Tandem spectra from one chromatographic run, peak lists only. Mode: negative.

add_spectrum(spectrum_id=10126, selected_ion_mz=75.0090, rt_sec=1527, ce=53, peakList=[(75.009,1000),(59.899,110),(65.541,108),(60.459,101)])

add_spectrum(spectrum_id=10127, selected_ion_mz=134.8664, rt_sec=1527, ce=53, peakList=[(134.867,1000),(81.555,121),(69.162,114),(114.806,113),(69.556,113),(70.764,111),(59.740,106),(56.889,103),(58.739,102),(63.906,95)])

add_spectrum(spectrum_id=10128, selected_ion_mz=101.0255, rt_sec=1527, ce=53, peakList=[(91.976,1000),(60.524,847),(73.654,788),(55.982,669)])

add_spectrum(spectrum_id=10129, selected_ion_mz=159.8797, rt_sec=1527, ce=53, peakList=[(57.975,1000),(91.203,950),(131.876,936),(105.040,891)])

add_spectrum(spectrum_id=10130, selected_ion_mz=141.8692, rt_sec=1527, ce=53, peakList=[(104.236,1000),(89.364,965),(114.753,930),(64.320,908)])

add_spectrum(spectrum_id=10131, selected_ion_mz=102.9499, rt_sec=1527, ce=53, peakList=[(59.014,1000),(67.684,608),(100.286,602),(59.859,543),(71.514,538),(53.475,508)])

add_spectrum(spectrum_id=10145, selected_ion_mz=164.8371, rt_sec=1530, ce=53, peakList=[(164.837,1000),(151.822,463),(144.907,385),(125.923,340)])

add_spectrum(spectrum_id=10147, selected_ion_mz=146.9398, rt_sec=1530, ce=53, peakList=[(61.988,1000),(85.542,43),(87.840,34)])

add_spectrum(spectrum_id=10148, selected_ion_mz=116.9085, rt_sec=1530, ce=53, peakList=[(99.927,1000),(73.030,456),(88.121,370)])

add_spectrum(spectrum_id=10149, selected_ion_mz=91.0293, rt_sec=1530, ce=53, peakList=[(91.030,1000),(64.962,346),(60.505,345),(53.784,335),(63.014,323),(50.497,300)])

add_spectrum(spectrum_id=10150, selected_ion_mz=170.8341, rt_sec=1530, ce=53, peakList=[(170.834,1000),(121.106,718),(120.086,711),(87.987,590)])

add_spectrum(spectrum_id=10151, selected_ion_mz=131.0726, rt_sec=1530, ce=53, peakList=[(91.974,1000),(125.114,884),(73.018,667),(59.255,578)])

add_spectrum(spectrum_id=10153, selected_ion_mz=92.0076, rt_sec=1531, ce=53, peakList=[(73.364,1000),(57.278,891),(60.265,821)])

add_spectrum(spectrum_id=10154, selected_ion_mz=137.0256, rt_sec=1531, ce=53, peakList=[(93.036,1000),(81.982,209),(83.291,194)])

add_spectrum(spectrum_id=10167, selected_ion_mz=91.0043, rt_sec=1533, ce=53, peakList=[(64.129,1000),(58.942,858),(53.576,820)])

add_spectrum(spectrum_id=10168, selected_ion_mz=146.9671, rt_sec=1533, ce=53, peakList=[(61.988,1000)])

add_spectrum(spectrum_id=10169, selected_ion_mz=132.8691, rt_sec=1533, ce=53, peakList=[(132.869,1000),(91.977,100),(69.011,85),(101.889,81)])

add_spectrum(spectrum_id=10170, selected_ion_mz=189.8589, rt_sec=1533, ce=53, peakList=[(61.988,1000),(143.866,902),(161.877,699),(69.498,362),(76.665,359),(89.552,342),(60.620,329),(65.238,312),(67.186,292),(64.615,290)])

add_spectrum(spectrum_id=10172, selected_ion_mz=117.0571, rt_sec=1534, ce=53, peakList=[(99.926,1000),(73.030,496),(91.974,461),(55.059,355)])

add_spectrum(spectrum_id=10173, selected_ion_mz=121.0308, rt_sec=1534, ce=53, peakList=[(121.031,1000),(102.118,254),(53.019,245),(60.930,207),(59.935,184),(58.895,171)])

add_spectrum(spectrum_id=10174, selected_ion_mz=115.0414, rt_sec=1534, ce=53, peakList=[(105.381,1000),(74.156,930),(79.618,858),(50.581,668)])

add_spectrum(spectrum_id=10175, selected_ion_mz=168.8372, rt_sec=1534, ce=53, peakList=[(126.093,1000),(154.144,917),(99.323,862)])

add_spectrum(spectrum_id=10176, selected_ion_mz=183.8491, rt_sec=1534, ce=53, peakList=[(57.975,1000),(138.456,563),(56.693,540),(78.985,537),(135.795,494),(117.198,473),(97.249,466)])

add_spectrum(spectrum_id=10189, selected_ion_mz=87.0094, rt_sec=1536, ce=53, peakList=[(87.009,1000),(55.362,313),(59.014,308),(61.749,305),(56.136,285),(53.011,257)])

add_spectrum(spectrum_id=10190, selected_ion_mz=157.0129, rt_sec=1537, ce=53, peakList=[(89.025,1000),(89.030,173),(104.109,172),(129.013,166)])

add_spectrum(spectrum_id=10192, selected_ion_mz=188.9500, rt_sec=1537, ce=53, peakList=[(77.048,1000),(129.115,999),(99.957,977),(164.956,944),(52.948,931)])

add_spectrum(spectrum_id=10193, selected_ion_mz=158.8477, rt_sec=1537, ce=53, peakList=[(136.124,1000),(100.064,902),(141.951,854),(116.840,824),(97.868,803)])

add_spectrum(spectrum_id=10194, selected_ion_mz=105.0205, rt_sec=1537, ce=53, peakList=[(94.264,1000),(73.021,982),(60.519,881),(67.491,877),(70.783,864),(67.770,800)])

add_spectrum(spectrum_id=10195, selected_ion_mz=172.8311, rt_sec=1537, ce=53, peakList=[(154.949,1000),(172.831,441),(97.857,401),(55.064,291)])

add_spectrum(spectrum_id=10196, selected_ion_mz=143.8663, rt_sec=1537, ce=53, peakList=[(118.923,1000),(102.426,801),(57.270,769),(69.100,762)])

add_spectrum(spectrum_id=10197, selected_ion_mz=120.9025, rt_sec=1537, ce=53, peakList=[(108.025,1000),(85.409,841)])

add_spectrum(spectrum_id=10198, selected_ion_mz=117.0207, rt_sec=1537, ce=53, peakList=[(99.927,1000),(59.044,364)])

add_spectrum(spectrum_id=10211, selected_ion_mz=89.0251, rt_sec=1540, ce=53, peakList=[(89.025,1000),(71.014,39),(87.009,25)])

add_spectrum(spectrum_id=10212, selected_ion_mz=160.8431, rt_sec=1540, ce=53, peakList=[(160.844,1000),(93.734,81),(67.849,78),(157.893,75),(96.346,75),(60.825,71),(90.322,70),(62.707,70),(62.251,69),(127.707,67),(84.183,66),(74.242,65)])

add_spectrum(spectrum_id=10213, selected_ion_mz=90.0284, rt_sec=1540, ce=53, peakList=[(90.029,1000),(84.738,84),(62.014,82),(56.157,74),(66.579,68)])

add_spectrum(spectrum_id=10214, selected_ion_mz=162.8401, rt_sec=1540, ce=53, peakList=[(162.840,1000),(91.976,69),(81.325,68),(62.323,66),(160.542,63),(158.095,62),(72.128,59),(152.528,58),(93.643,58),(52.180,55)])

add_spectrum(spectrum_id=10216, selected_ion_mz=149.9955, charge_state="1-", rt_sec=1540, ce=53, peakList=[(149.996,1000),(55.870,745),(85.601,733),(107.821,697),(103.070,640),(59.101,536)])

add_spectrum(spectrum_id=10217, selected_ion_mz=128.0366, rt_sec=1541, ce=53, peakList=[(70.477,1000),(64.385,989),(52.985,982)])

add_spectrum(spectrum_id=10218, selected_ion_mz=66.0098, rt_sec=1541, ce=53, peakList=[(66.010,1000),(59.853,73),(58.587,73),(58.637,70),(53.422,66)])

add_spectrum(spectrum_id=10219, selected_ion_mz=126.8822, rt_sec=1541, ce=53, peakList=[(82.947,1000),(111.968,411),(63.976,409),(110.064,399)])

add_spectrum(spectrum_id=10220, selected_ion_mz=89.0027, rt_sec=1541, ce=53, peakList=[(71.014,1000),(87.010,757),(72.993,244)])

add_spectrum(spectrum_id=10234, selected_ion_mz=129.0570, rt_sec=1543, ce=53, peakList=[(107.783,1000),(68.464,902),(72.779,872),(69.701,867),(65.092,861)])

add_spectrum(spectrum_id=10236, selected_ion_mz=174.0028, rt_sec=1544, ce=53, peakList=[(61.988,1000),(133.607,111),(116.756,110),(154.087,104),(165.828,101),(168.526,99),(57.532,97),(123.723,96)])

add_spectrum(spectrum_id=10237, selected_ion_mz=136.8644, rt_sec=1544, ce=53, peakList=[(93.036,1000),(136.864,993),(78.991,377),(79.883,339)])

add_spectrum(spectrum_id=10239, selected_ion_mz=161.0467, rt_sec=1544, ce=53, peakList=[(113.812,1000),(98.171,897),(91.974,889),(112.438,877),(54.441,818),(51.803,743)])

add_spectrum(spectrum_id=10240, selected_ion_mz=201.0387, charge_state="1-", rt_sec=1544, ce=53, peakList=[(89.025,1000),(70.069,394),(76.432,358),(123.930,328),(79.256,325),(72.429,321),(50.802,282),(60.208,260)])

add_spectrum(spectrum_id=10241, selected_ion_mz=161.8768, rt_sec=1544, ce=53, peakList=[(75.177,1000),(91.975,959),(120.651,952),(90.114,931),(79.833,829),(73.664,789),(84.319,776)])

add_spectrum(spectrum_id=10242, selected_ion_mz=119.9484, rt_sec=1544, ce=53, peakList=[(61.988,1000),(102.467,163),(74.080,148),(55.295,139)])

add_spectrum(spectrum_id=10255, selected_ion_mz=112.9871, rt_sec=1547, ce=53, peakList=[(68.996,1000),(101.497,139),(101.652,135),(79.232,120),(108.254,117),(55.941,107)])

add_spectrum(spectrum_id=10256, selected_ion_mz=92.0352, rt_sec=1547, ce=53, peakList=[(92.035,1000),(80.363,88),(82.853,85),(75.895,83),(86.460,82),(82.862,79)])

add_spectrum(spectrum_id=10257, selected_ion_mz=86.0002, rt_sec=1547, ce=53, peakList=[(86.000,1000),(77.541,504),(67.162,407),(61.215,379),(71.365,337)])

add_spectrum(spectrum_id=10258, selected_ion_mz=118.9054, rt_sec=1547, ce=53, peakList=[(73.387,1000),(55.533,993),(90.099,992),(87.443,927),(89.431,906),(58.815,833)])

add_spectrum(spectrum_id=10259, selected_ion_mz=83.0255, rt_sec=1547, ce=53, peakList=[(83.025,1000),(54.107,434)])

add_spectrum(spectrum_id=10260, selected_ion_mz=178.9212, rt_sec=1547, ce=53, peakList=[(158.665,1000),(167.171,959),(90.526,936),(69.253,807),(74.116,741)])

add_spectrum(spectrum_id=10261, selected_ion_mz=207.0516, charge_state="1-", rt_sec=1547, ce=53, peakList=[(91.977,1000),(90.980,741),(141.057,659),(86.941,532)])

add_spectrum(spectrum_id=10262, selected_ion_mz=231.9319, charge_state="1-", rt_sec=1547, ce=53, peakList=[(123.773,1000),(147.417,986),(66.775,983),(195.152,976),(57.803,972),(190.157,949),(122.605,933)])

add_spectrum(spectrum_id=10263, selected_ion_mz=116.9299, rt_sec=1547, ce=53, peakList=[(99.927,1000),(73.030,446),(116.930,444),(108.070,251),(56.930,216)])

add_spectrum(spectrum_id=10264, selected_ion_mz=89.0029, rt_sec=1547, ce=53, peakList=[(71.014,1000),(87.009,600)])

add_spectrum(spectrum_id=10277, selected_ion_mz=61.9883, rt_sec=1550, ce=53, peakList=[(61.988,1000)])

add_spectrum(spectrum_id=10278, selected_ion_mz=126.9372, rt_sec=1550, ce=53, peakList=[(82.946,1000),(76.913,834),(94.783,695),(79.996,693),(90.822,629),(53.542,610),(52.768,575)])

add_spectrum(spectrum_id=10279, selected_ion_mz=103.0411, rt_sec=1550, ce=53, peakList=[(103.041,1000),(59.014,792),(56.120,604),(79.274,509),(60.969,483)])

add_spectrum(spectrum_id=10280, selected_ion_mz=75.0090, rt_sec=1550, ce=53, peakList=[(75.009,1000),(66.142,153),(65.032,136)])

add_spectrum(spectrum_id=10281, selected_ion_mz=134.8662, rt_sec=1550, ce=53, peakList=[(134.867,1000),(54.138,141)])

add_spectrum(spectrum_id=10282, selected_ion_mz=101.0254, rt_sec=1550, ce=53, peakList=[(65.042,1000),(85.941,826),(75.939,739),(51.015,722)])

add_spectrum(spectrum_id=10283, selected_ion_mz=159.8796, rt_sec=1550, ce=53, peakList=[(79.858,1000),(67.015,900),(96.522,879),(57.975,844),(89.677,844),(52.812,823),(73.823,815),(70.835,783),(57.202,723)])

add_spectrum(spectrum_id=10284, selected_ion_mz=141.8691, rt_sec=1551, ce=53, peakList=[(98.351,1000),(125.991,903),(81.386,878),(71.115,806),(55.635,741),(55.813,655)])

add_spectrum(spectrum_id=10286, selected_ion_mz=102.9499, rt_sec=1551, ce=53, peakList=[(59.014,1000),(57.034,700),(73.030,620)])

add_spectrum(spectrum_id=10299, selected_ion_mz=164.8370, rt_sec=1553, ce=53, peakList=[(164.837,1000),(79.137,284),(153.237,268),(147.193,262),(64.878,216),(60.202,203)])

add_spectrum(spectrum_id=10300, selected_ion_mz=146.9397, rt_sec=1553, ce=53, peakList=[(61.988,1000),(87.926,44),(138.997,34),(133.090,34),(82.949,33)])

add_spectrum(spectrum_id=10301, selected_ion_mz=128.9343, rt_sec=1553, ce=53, peakList=[(75.845,1000),(84.943,852),(58.248,805),(102.169,792),(64.328,785),(61.934,728),(114.655,718),(55.943,656),(58.111,654),(65.454,642),(62.837,637)])

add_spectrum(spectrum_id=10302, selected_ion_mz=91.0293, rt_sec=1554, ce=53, peakList=[(91.029,1000)])

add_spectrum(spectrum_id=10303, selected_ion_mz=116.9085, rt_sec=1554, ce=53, peakList=[(99.927,1000),(114.132,451),(73.029,442),(101.090,423)])

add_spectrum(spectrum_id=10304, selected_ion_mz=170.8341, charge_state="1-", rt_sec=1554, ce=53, peakList=[(170.833,1000),(156.036,755),(119.089,731),(150.907,679)])

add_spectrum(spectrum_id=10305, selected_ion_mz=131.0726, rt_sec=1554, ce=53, peakList=[(85.067,1000),(50.781,655),(61.703,637),(51.172,560),(63.440,557),(50.789,538)])

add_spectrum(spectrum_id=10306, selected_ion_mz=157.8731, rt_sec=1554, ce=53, peakList=[(57.976,1000),(83.863,189),(96.386,172),(125.425,166),(51.804,146)])

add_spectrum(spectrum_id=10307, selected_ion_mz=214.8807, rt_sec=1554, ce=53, peakList=[(110.343,1000),(63.085,797),(90.927,793),(55.440,761),(88.660,751)])

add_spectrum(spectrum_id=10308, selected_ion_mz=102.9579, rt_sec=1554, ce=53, peakList=[(59.014,1000),(92.864,918),(57.035,880),(53.022,736)])

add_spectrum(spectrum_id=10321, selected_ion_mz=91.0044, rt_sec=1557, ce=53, peakList=[(75.679,1000),(51.893,847)])

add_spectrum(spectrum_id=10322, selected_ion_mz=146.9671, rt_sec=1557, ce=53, peakList=[(61.988,1000),(89.025,36)])

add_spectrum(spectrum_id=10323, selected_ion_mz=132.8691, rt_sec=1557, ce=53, peakList=[(132.869,1000),(91.975,160),(100.923,146),(54.911,116)])

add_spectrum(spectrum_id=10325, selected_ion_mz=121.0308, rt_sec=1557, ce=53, peakList=[(121.031,1000),(107.121,337),(105.921,309),(77.847,309),(56.327,297),(70.700,294),(75.484,266)])

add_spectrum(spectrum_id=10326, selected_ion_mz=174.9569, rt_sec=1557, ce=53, peakList=[(141.378,1000),(105.013,960),(119.805,907),(129.268,904),(79.989,897),(174.958,877),(103.824,794)])

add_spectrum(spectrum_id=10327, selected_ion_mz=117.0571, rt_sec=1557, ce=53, peakList=[(99.927,1000),(110.898,413),(78.973,411)])

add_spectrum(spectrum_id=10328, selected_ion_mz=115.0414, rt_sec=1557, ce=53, peakList=[(52.148,1000),(78.815,1000),(86.168,904),(56.859,799),(58.535,780)])

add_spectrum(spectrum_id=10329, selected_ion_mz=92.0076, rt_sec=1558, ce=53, peakList=[(81.173,1000),(86.061,920)])

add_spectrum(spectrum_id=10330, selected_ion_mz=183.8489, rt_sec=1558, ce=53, peakList=[(57.976,1000),(133.835,344),(59.796,306),(98.676,302),(51.418,275)])

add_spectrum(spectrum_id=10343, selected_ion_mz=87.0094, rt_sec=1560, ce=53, peakList=[(87.010,1000),(75.793,606),(52.152,596),(51.451,577)])

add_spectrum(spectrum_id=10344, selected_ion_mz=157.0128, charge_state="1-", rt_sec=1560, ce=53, peakList=[(89.025,1000),(149.080,257),(80.505,199),(54.568,185)])

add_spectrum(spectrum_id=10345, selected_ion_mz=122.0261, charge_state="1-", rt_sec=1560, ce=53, peakList=[(94.031,1000),(91.973,469),(82.100,377),(61.988,373)])

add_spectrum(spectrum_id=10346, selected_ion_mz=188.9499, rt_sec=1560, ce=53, peakList=[(144.961,1000),(153.276,543),(92.379,479),(88.697,467),(84.103,445)])

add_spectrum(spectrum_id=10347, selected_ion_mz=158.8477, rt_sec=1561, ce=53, peakList=[(68.958,1000),(97.363,878),(84.578,840),(70.314,759),(51.140,672)])

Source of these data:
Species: Rattus norvegicus
Instrument: Thermo Q Exactive Orbitrap
Run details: health: chronic social isolation (depression model); treatment: vehicle (saline); material: serum; time: 3 weeks treatment; chromatography: HILIC; SeQuant ZIC-HILIC (150 x 2.1mm,5um); group: Chronic social isolation
Study: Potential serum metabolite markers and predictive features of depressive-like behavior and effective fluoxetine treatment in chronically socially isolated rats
